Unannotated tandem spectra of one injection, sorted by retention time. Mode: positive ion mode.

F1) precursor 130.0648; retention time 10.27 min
Peak m/z|I(rel)
84.0593|100
74.0680|100
86.9803|70
112.1098|40
102.0678|30
113.1484|18
85.0308|16
86.0688|14
101.0568|13
88.0884|11
103.0765|9
99.0993|7
100.1178|7
111.1514|5
97.0493|3

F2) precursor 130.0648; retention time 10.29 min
Peak m/z|I(rel)
74.0469|100
84.0716|90
86.9650|70
102.0727|42
112.0284|40
86.0397|28
98.0805|20
113.0666|17
85.1169|14
99.0264|13
101.1019|12
103.0847|7
100.0238|5
97.0590|5
72.0963|4
70.0823|3
56.0760|3

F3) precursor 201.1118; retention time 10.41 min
Peak m/z|I(rel)
183.0917|100
129.0759|93
111.0841|27
147.0544|7
169.0249|5
173.1315|4
101.0905|4
159.2016|4
145.1837|3

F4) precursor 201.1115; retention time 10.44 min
Peak m/z|I(rel)
183.0946|100
129.0276|89
111.0754|26
173.0473|8
169.1822|7
147.0421|6
159.0762|6
101.0702|4
165.1012|3
157.1305|3
144.9991|3

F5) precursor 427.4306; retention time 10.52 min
Peak m/z|I(rel)
395.4886|100
413.4049|7

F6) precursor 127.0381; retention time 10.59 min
Peak m/z|I(rel)
85.0321|100
109.0817|79
99.0560|30
95.0739|12

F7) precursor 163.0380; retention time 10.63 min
Peak m/z|I(rel)
133.1204|100
135.0677|17
107.0963|17
130.9952|13
149.1084|8
134.0594|8

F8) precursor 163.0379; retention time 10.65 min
Peak m/z|I(rel)
133.0724|100
135.0535|18
107.0694|13
131.0833|11
134.0489|11
149.1436|8
121.1408|4
145.0782|4

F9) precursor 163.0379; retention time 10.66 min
Peak m/z|I(rel)
133.0756|100
135.0903|14
131.0302|13
107.1101|11
149.0667|9
134.1524|9
145.1211|7
131.9888|3

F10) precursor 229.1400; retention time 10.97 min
Peak m/z|I(rel)
211.0887|100
147.0619|46
129.0885|38
187.1136|16
193.1514|12
197.0813|10
201.1219|8
169.1665|5
111.1461|5
141.1679|5
183.1687|5
194.1499|5
212.1636|4
185.0968|4
117.0799|3
173.1709|3
214.2339|3

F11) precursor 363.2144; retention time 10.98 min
Peak m/z|I(rel)
327.3039|100
309.2919|61
345.3246|56
267.2648|28
297.2965|21
291.2881|19
269.2789|16
281.2949|16
121.1417|11
249.2538|8
279.2741|8
251.2577|8
241.2589|8
315.3338|7
223.2078|6
299.3183|6
225.1926|5
263.2763|5

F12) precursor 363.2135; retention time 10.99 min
Peak m/z|I(rel)
327.3090|100
309.3117|59
345.3082|55
267.2668|28
297.2706|21
291.2663|17
281.2384|15
269.2507|14
121.1105|10
251.2249|9
241.2298|8
249.2365|8
279.2726|7
315.2715|7
285.2092|6
223.1869|5
299.2998|5
225.1675|5

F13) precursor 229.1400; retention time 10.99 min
Peak m/z|I(rel)
211.1428|100
147.0656|40
129.0805|37
187.0992|13
193.1096|10
197.0532|8
201.2288|7
212.1773|6
111.0953|6
183.2268|4
169.2002|4
159.1109|4
173.0937|4
194.2373|3

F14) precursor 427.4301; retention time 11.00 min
Peak m/z|I(rel)
395.4775|100
339.3905|45
394.8311|17
409.2921|9
413.3632|8
357.4104|5
410.2488|4
399.3575|3

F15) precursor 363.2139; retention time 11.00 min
Peak m/z|I(rel)
327.2673|100
309.2728|60
345.2919|57
267.2529|27
297.2643|20
291.2660|18
269.2707|16
281.3145|15
121.0942|10
251.2427|9
315.2875|9
241.2055|9
249.2133|8
279.2530|8
285.2729|7
299.3136|6
225.1942|6
223.1691|5

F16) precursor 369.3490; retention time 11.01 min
Peak m/z|I(rel)
243.2425|100
259.3160|75
161.1374|74
287.3450|73
233.2936|69
257.2957|66
351.2175|63
147.1369|62
203.1889|61
189.1671|59
273.3304|57
135.1388|56
215.2189|51
175.1422|46
229.2072|39
149.1382|37
219.2346|32
247.2904|31

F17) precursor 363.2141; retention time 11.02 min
Peak m/z|I(rel)
327.2747|100
309.2578|60
345.2755|57
267.2176|26
297.2466|22
291.2440|17
281.2383|14
269.2317|14
121.0700|12
279.2678|9
251.1781|9
249.2073|8
241.2043|7
315.2625|7
299.2342|6
285.3208|5
223.1516|5
239.1725|5

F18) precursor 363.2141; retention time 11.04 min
Peak m/z|I(rel)
327.3361|100
309.2715|59
345.3175|57
267.2602|25
297.2946|20
291.2804|17
281.2471|16
269.2583|13
121.1101|10
249.2163|8
279.2695|7
241.2169|7
251.2120|7
299.2915|6
315.2970|6
285.3431|6
223.1906|5
263.2862|4

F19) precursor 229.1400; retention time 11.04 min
Peak m/z|I(rel)
211.1252|100
147.0361|44
129.0262|34
187.1100|13
193.1833|12
212.2378|8
201.1241|7
173.1527|6
111.0753|5
197.0941|5
194.1771|5
183.0447|4
141.0573|4
117.1185|4
159.2065|3

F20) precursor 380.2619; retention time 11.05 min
Peak m/z|I(rel)
210.0558|100
209.1252|20
280.2141|20
167.0260|19
279.2054|16
181.0392|10
139.0020|7
153.0001|4

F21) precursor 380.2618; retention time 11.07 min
Peak m/z|I(rel)
210.0464|100
209.0865|23
280.2009|20
167.0342|18
279.1744|14
181.0178|10
138.9986|7
152.9855|5

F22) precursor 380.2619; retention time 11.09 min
Peak m/z|I(rel)
210.0546|100
209.1325|21
280.1710|19
167.0454|17
279.1982|15
181.0414|10
139.0009|7
153.0084|5

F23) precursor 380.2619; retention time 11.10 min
Peak m/z|I(rel)
210.0792|100
280.2302|21
209.1130|20
167.0485|17
279.2421|15
181.0504|10
139.0242|7
153.0209|5

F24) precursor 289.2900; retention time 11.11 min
Peak m/z|I(rel)
107.1470|100
272.0352|8
257.1147|5

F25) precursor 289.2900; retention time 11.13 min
Peak m/z|I(rel)
247.2190|100
257.0534|58
230.2238|52
176.1742|51
268.3158|50
202.1323|49
261.3087|45
197.1732|32
123.1341|32
220.2204|28
225.2542|27
281.2201|27
141.1866|27
260.1650|25
146.9759|23
177.1932|22
216.1986|21
273.3418|21

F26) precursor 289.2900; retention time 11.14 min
Peak m/z|I(rel)
107.1262|100
257.2722|7
229.2655|4

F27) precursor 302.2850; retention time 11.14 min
Peak m/z|I(rel)
201.1829|100
285.2530|67
132.1321|41
202.1474|38
183.2039|20
246.2992|17
104.1240|14
173.1569|12
228.2585|8
131.1481|5
155.1625|5
220.2116|4
207.2148|4
158.1791|4
219.1660|4
141.1738|4
150.1367|4
103.1220|3

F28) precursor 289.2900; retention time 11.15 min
Peak m/z|I(rel)
189.2133|100
246.2012|85
204.2421|76
173.2050|52
229.2844|46
257.1797|42
231.2397|41
217.2696|35
189.9599|32
228.1602|32
177.1703|28
160.1768|28
247.2920|28
261.2345|27

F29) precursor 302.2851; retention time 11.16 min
Peak m/z|I(rel)
201.1670|100
285.2596|58
132.1120|38
202.1447|36
183.1642|21
246.2754|17
173.1649|12
104.1110|12
228.2198|9
131.1544|5
155.1563|5
220.2050|4
150.1127|4
207.1702|3
141.1192|3
219.1708|3
103.1310|3

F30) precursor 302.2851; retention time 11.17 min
Peak m/z|I(rel)
201.1943|100
285.2355|41
202.1524|38
132.1172|38
183.1661|22
246.2892|17
104.1147|14
173.1691|12
228.2784|9
219.1710|5
131.1212|5
141.1351|4
150.0970|4
155.1483|4
220.2062|4

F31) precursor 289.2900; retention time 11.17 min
Peak m/z|I(rel)
106.1110|100
88.1098|44
107.1250|11
89.0950|5

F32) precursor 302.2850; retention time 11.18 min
Peak m/z|I(rel)
201.1357|100
132.0842|61
202.1497|43
285.2552|24
183.1558|23
246.2534|19
104.0909|19
173.1038|13
131.0974|12
228.2339|10
158.1327|8
103.0602|7
176.1606|6
150.0988|4
220.1716|4
155.1303|4
141.1107|4
219.1138|3

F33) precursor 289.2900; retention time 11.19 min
Peak m/z|I(rel)
107.1439|100
202.1517|21
201.2257|9
119.1183|6
90.1281|6
257.1296|5
231.2485|4
174.1989|4
232.2560|4
183.1870|3
233.2721|3
247.2165|3

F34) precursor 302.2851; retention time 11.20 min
Peak m/z|I(rel)
201.1632|100
132.1028|75
202.1697|45
104.1158|30
183.1799|23
246.2648|19
131.1376|19
285.2857|14
173.1565|12
158.1501|11
103.0885|10
176.1465|10
228.2502|10
150.1053|8
220.1992|5
155.1721|5
219.1644|5
141.1732|4

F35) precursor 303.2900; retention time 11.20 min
Peak m/z|I(rel)
132.1524|100
201.1791|82
202.1717|52
183.1683|18
158.1797|15
246.3049|14
176.1589|12
133.1242|11
173.1885|11
150.1658|8
228.2557|8
184.1858|6
203.1574|6
159.1737|5
155.1913|4
220.2092|4
141.1758|4
105.1312|3

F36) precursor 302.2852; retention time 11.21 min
Peak m/z|I(rel)
201.1550|100
132.1042|90
202.1274|49
104.0638|31
131.1154|23
183.1178|20
246.2406|17
158.1484|14
285.2433|13
173.2112|11
176.1834|11
103.0853|10
150.1376|8
155.1231|5
220.1907|5
141.1343|5
219.2545|5
115.1551|3

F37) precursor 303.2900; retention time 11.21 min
Peak m/z|I(rel)
132.1385|100
201.1419|72
202.1473|47
104.1306|36
183.1729|16
158.1571|16
246.2815|13
176.1519|12
133.1107|11
173.1341|10
150.1380|8
228.2368|7
203.1357|6
184.1496|6
159.1283|5
155.1454|4
220.2038|4
247.2865|3

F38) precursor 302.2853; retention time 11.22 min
Peak m/z|I(rel)
201.1488|100
132.0872|96
202.1071|41
104.0792|31
131.0935|23
183.1028|22
158.1019|15
103.0633|13
285.2427|13
246.2459|13
173.1030|12
228.1964|11
176.1229|10
150.0065|8
220.1767|6
219.0608|4
155.1805|4
90.0818|4

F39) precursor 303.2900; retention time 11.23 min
Peak m/z|I(rel)
132.1431|100
201.2060|68
202.1680|48
104.1386|36
131.1433|27
158.1543|16
183.1726|14
103.1428|13
133.1302|13
176.1820|12
203.1765|9
173.1683|8
150.1303|8
228.2732|6
184.1606|6
159.1779|6
220.2242|4
105.1415|4

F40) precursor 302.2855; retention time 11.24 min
Peak m/z|I(rel)
132.1085|100
201.1465|98
202.1391|42
104.0910|33
183.1433|23
131.1162|23
246.2786|19
285.2344|17
173.1195|15
158.1615|14
103.1093|14
176.1665|12
150.1206|10
155.1464|7
284.3513|4
159.1958|4
219.1960|4
220.2117|4

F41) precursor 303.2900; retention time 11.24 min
Peak m/z|I(rel)
132.0999|100
201.1827|71
202.1581|51
104.1289|38
183.1221|17
133.1037|16
158.1501|16
103.1251|15
176.1885|12
246.2978|11
173.1655|10
203.1461|9
150.1206|8
184.1490|7
228.2433|6
159.1664|5
247.3034|5
105.1360|4

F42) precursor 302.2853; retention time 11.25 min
Peak m/z|I(rel)
201.1573|100
132.1081|95
202.1523|48
104.1277|31
183.1805|25
131.1465|23
246.2924|20
285.2800|16
158.1768|15
173.1475|13
103.1159|13
176.1560|11
228.2772|9
150.0997|9
220.2229|5
155.1480|5
141.1137|5
115.0958|5

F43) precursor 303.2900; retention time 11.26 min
Peak m/z|I(rel)
132.1191|100
201.1734|75
202.1559|47
131.1265|25
183.1754|16
158.1706|16
246.3096|13
176.1821|11
173.1528|11
133.1019|10
150.1117|8
228.2218|7
203.1550|6
159.1646|6
184.1553|5
220.2197|4
155.1471|4
141.1365|3

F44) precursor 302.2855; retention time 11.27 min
Peak m/z|I(rel)
201.1606|100
132.1374|94
202.1574|39
104.1188|30
183.1715|22
131.1664|20
246.2838|16
173.1640|15
285.2870|14
158.1544|14
176.1836|10
228.2619|10
150.1234|8
220.2733|5
159.1278|4
155.1663|4
90.1122|4
170.2186|3

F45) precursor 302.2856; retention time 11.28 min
Peak m/z|I(rel)
201.1481|100
132.0878|90
202.1297|39
104.0781|29
183.1175|22
131.1043|21
246.2372|14
158.1152|12
173.1097|11
176.1538|11
285.2340|10
103.0570|10
228.1809|9
150.0912|8
220.1898|6
155.1567|5
284.2079|4
90.0297|4

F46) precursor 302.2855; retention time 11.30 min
Peak m/z|I(rel)
201.1623|100
132.0933|94
202.1487|45
104.0961|33
131.1172|21
183.1615|21
246.2718|15
103.0655|13
158.1490|13
173.1283|12
176.1524|11
228.2800|9
150.1029|9
285.3157|8
220.1815|5
219.1968|4
90.0844|4
155.0765|4

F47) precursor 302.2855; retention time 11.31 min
Peak m/z|I(rel)
132.1066|100
201.1670|93
202.1561|44
104.0976|36
131.0577|28
183.1542|21
158.1422|15
246.2626|14
173.1497|13
103.1199|12
176.1564|11
150.1166|9
284.3541|5
285.2533|5
220.2519|4
129.0759|3
155.1260|3
141.0328|3

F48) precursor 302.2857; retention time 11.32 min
Peak m/z|I(rel)
132.1167|100
201.1655|82
202.1801|37
104.1290|34
131.1254|26
183.1544|18
158.1749|16
103.1130|14
176.1378|11
173.1303|10
150.1171|9
228.2347|8
285.2949|5
258.2841|4
220.2190|4
219.2351|3
155.1327|3
141.0752|3

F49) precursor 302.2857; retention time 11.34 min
Peak m/z|I(rel)
132.0934|100
201.1619|80
202.1747|36
104.0867|35
131.1317|28
183.1472|18
158.1575|17
103.1174|14
246.2635|13
176.1573|12
173.1866|11
150.1676|10
228.2292|8
284.3266|7
220.1786|4
258.2581|4
170.1908|4
285.2841|4

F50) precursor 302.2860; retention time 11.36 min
Peak m/z|I(rel)
132.0603|100
201.1557|90
202.1337|37
104.0677|32
131.0969|27
158.1627|20
183.1393|18
246.2386|14
284.3243|12
103.0825|12
173.1177|12
176.1285|12
150.1169|11
228.2317|9
258.2181|5
285.2936|5
155.1354|5
220.1538|5

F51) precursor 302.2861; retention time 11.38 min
Peak m/z|I(rel)
201.1347|100
132.0875|99
202.1421|46
104.0758|36
131.0869|24
183.1051|21
246.2526|17
284.3047|16
158.1493|14
176.1333|13
173.2043|13
103.0584|12
228.2358|10
150.0882|8
258.2126|8
214.1967|6
285.2400|6
220.2092|5

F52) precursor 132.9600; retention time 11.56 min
Peak m/z|I(rel)
88.9339|100
101.0344|56
105.0801|16
87.0974|8

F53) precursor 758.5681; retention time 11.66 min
Peak m/z|I(rel)
496.3492|100
502.3154|85
478.3596|43
497.3456|28
503.3215|28
575.5053|26
520.3171|21
576.4855|14
479.3214|11
521.3030|10
519.2202|10
504.3900|6
498.3243|6
577.4537|3
470.9762|3

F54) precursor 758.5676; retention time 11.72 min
Peak m/z|I(rel)
496.3508|100
502.3401|91
478.3622|47
497.3541|32
575.5075|30
503.3366|30
520.2999|21
479.3802|13
576.5029|13
521.2985|11
519.2236|7
504.3394|7
498.3816|6
630.0704|5
577.4714|4
443.2649|3

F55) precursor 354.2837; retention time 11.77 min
Peak m/z|I(rel)
103.1142|100
175.1024|90
337.2242|26

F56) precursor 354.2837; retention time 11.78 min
Peak m/z|I(rel)
103.1235|100
175.1301|89
337.3155|24
336.6890|4

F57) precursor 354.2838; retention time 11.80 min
Peak m/z|I(rel)
103.1340|100
175.1093|87
337.2304|26

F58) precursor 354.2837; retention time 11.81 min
Peak m/z|I(rel)
103.1048|100
175.0871|86
337.2167|28

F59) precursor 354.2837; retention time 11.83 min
Peak m/z|I(rel)
103.1305|100
175.1095|86
337.2195|25

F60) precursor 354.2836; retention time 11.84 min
Peak m/z|I(rel)
103.1106|100
175.0908|91
337.3279|23

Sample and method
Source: Homo sapiens
MS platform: LTQ Orbitrap Velos (Thermo Scientific)
Study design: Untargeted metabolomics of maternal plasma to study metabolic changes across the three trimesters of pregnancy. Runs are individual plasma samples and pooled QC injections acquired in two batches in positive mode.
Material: maternal plasma
Study: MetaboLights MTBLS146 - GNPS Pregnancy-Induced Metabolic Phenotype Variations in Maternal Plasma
